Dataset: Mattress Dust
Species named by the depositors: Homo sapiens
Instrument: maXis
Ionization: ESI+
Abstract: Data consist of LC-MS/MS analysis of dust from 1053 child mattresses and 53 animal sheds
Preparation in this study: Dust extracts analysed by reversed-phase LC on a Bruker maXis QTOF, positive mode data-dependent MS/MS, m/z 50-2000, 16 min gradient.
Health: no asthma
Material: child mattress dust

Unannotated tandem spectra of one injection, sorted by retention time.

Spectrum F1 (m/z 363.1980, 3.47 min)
- [363.198:999]
- [361.173:52]

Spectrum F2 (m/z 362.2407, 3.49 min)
- [362.240:999]
- [362.193:6]
- [361.181:29]

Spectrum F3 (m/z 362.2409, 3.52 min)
- [362.240:999]
- [362.189:8]
- [361.183:22]

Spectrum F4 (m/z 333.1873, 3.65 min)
- [333.188:999]
- [331.173:192]

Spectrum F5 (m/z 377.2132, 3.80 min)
- [377.213:999]
- [375.202:186]
- [305.028:33]

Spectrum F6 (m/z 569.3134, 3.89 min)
- [569.313:999]
- [567.294:18]

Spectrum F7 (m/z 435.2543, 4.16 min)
- [435.255:999]
- [292.200:76]
- [204.099:51]
- [147.042:162]

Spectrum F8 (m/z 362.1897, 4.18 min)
- [362.189:999]
- [227.054:262]
- [209.051:173]
- [195.063:190]
- [133.087:180]

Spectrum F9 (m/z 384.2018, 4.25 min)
- [384.202:999]
- [381.682:95]
- [359.677:105]
- [177.109:83]

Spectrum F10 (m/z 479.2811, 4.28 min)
- [479.282:999]
- [477.264:60]
- [145.024:44]

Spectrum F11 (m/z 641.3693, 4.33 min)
- [641.370:999]
- [639.353:27]
- [211.095:26]

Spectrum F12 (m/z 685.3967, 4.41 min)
- [685.396:999]
- [683.380:50]

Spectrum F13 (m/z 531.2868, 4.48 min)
- [531.285:999]
- [529.771:45]
- [529.278:61]
- [528.782:74]
- [528.277:125]
- [525.280:55]
- [493.261:51]
- [481.257:101]
- [437.234:95]
- [361.179:47]
- [349.177:58]

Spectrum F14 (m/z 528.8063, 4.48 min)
- [525.292:663]
- [506.266:477]
- [481.260:999]
- [449.235:747]
- [349.181:560]
- [320.153:522]

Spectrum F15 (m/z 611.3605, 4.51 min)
- [611.360:999]
- [609.347:47]

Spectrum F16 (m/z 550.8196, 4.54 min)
- [538.291:899]
- [528.273:999]
- [481.254:840]
- [349.184:972]
- [177.109:873]
- [137.064:701]
- [115.963:965]

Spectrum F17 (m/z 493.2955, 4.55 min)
- [493.299:999]
- [491.760:143]
- [491.258:137]
- [177.111:48]
- [166.086:77]
- [145.015:48]
- [144.075:95]
- [133.084:100]

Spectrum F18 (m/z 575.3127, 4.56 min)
- [575.312:999]
- [573.298:57]
- [572.802:172]
- [572.305:128]
- [525.289:65]
- [449.236:52]
- [437.234:41]
- [393.210:88]
- [349.193:46]

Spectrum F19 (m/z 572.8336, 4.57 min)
- [537.289:616]
- [525.289:830]
- [493.258:732]
- [481.259:999]
- [438.234:633]
- [393.206:888]
- [349.181:871]
- [133.083:987]
- [117.961:662]

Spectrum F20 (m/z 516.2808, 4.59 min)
- [516.280:999]
- [514.270:42]
- [513.767:56]
- [513.273:63]
- [177.112:64]
- [166.088:79]
- [133.086:71]

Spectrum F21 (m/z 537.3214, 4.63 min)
- [537.321:999]
- [535.789:107]
- [535.289:83]
- [177.110:81]
- [166.089:57]
- [144.076:60]
- [133.084:55]

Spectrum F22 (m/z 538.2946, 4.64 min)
- [538.294:999]
- [535.787:74]
- [243.118:28]
- [166.086:43]
- [144.077:68]
- [133.085:27]

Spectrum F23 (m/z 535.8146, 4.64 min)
- [233.066:377]
- [177.111:423]
- [133.088:999]

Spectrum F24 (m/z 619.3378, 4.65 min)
- [619.337:999]
- [617.331:95]
- [616.833:100]
- [616.335:73]
- [537.276:60]
- [526.285:55]
- [525.280:57]
- [437.235:63]
- [133.086:72]

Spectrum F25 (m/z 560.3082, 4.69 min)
- [560.306:999]
- [557.815:99]
- [557.295:52]

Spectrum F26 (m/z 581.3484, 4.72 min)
- [581.349:999]
- [579.824:76]
- [579.316:101]
- [391.180:46]
- [166.091:47]
- [144.076:117]
- [133.087:97]

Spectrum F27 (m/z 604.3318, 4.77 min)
- [604.332:999]
- [188.103:55]
- [166.088:47]
- [144.077:74]
- [133.087:92]

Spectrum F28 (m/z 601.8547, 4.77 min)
- [188.103:496]
- [177.111:999]
- [166.087:654]
- [133.086:787]

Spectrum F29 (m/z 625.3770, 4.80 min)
- [625.375:999]
- [623.327:83]
- [221.139:99]
- [188.100:96]
- [177.112:109]
- [144.074:122]

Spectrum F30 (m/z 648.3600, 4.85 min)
- [648.360:999]
- [645.849:52]
- [645.346:82]
- [221.135:66]
- [188.102:59]
- [177.112:82]
- [166.090:92]
- [133.086:109]

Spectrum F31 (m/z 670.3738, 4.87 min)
- [670.374:999]
- [667.363:65]
- [166.087:48]
- [144.076:53]
- [133.087:76]

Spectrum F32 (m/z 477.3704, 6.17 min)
- [477.371:61]
- [242.239:21]
- [241.234:165]
- [240.231:999]
- [239.147:24]
- [238.147:103]
- [183.174:32]

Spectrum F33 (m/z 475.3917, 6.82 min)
- [475.389:67]
- [241.234:154]
- [240.231:999]
- [237.167:26]
- [236.167:120]
- [183.173:47]

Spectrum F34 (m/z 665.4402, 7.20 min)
- [665.443:999]

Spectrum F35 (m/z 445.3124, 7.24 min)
- [445.311:999]
- [241.112:61]
- [213.929:64]
- [195.923:67]
- [155.037:66]
- [133.976:54]
- [117.959:46]
- [115.964:119]
- [113.960:46]

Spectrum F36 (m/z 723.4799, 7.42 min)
- [723.484:999]

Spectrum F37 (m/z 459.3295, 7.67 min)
- [459.327:399]
- [457.381:57]
- [327.309:47]
- [326.302:149]
- [241.235:290]
- [240.231:999]
- [218.154:56]
- [183.173:67]
- [95.088:32]

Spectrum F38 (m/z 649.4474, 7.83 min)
- [649.450:999]
- [297.230:16]
- [227.204:17]
- [133.090:16]

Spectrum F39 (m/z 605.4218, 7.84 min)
- [605.420:999]

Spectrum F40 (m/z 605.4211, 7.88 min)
- [605.422:999]
- [399.179:39]

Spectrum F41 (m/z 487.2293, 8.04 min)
- [487.229:999]
- [442.191:71]
- [437.187:71]
- [419.175:172]
- [401.165:116]
- [383.150:58]
- [367.279:140]
- [365.142:149]
- [353.320:92]
- [352.318:120]
- [142.938:140]

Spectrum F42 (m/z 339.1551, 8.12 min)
- [339.158:500]
- [296.299:606]
- [295.311:597]
- [247.052:712]
- [228.091:725]
- [142.940:999]

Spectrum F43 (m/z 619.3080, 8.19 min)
- [619.307:999]
- [617.369:44]
- [539.350:33]
- [499.358:102]

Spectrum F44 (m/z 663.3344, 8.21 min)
- [663.335:999]
- [661.445:59]
- [543.384:49]
- [133.085:22]

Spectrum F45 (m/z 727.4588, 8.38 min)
- [727.458:999]
- [725.464:13]
- [724.461:19]
- [641.353:18]
- [292.243:14]
- [177.111:13]

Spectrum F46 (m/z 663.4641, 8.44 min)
- [663.464:999]
- [661.446:43]
- [133.084:18]

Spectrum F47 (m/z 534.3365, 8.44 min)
- [534.336:658]
- [532.386:999]
- [531.385:890]
- [177.110:55]
- [144.081:45]

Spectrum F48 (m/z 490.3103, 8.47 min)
- [490.310:999]
- [488.362:634]
- [487.807:54]
- [487.358:719]
- [333.188:40]
- [289.160:46]
- [287.147:30]
- [221.138:29]
- [213.221:26]
- [177.112:45]
- [144.077:31]
- [133.085:61]

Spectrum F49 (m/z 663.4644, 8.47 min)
- [663.464:999]
- [661.445:36]
- [177.110:9]
- [133.086:13]

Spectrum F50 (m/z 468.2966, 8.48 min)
- [468.296:999]
- [466.790:36]
- [466.294:72]
- [465.783:41]
- [465.298:101]
- [419.227:37]
- [377.206:50]
- [333.188:81]
- [289.157:33]
- [241.228:42]
- [240.232:107]
- [189.044:34]
- [177.111:37]
- [144.077:49]
- [133.085:104]

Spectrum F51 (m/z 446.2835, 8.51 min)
- [446.282:943]
- [444.335:819]
- [443.771:107]
- [443.331:999]
- [443.273:78]
- [421.754:82]
- [310.303:67]
- [177.105:85]

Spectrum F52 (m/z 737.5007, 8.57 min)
- [737.501:999]
- [735.492:7]

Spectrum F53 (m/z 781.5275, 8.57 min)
- [781.527:999]
- [779.515:52]

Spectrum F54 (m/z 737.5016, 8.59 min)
- [737.501:999]
- [735.474:8]
- [166.091:11]

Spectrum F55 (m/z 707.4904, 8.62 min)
- [707.490:999]
- [649.441:16]

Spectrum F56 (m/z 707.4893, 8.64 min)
- [707.489:999]
- [133.086:19]

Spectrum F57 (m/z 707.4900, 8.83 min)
- [707.489:999]
- [341.265:38]

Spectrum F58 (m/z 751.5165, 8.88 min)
- [751.515:999]

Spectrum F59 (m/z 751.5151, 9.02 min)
- [751.514:999]
- [749.501:42]

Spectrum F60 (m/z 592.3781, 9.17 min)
- [592.377:999]
- [590.427:66]
- [547.340:58]
- [377.210:61]
- [333.186:59]
- [177.109:53]
- [144.076:99]
- [133.087:110]
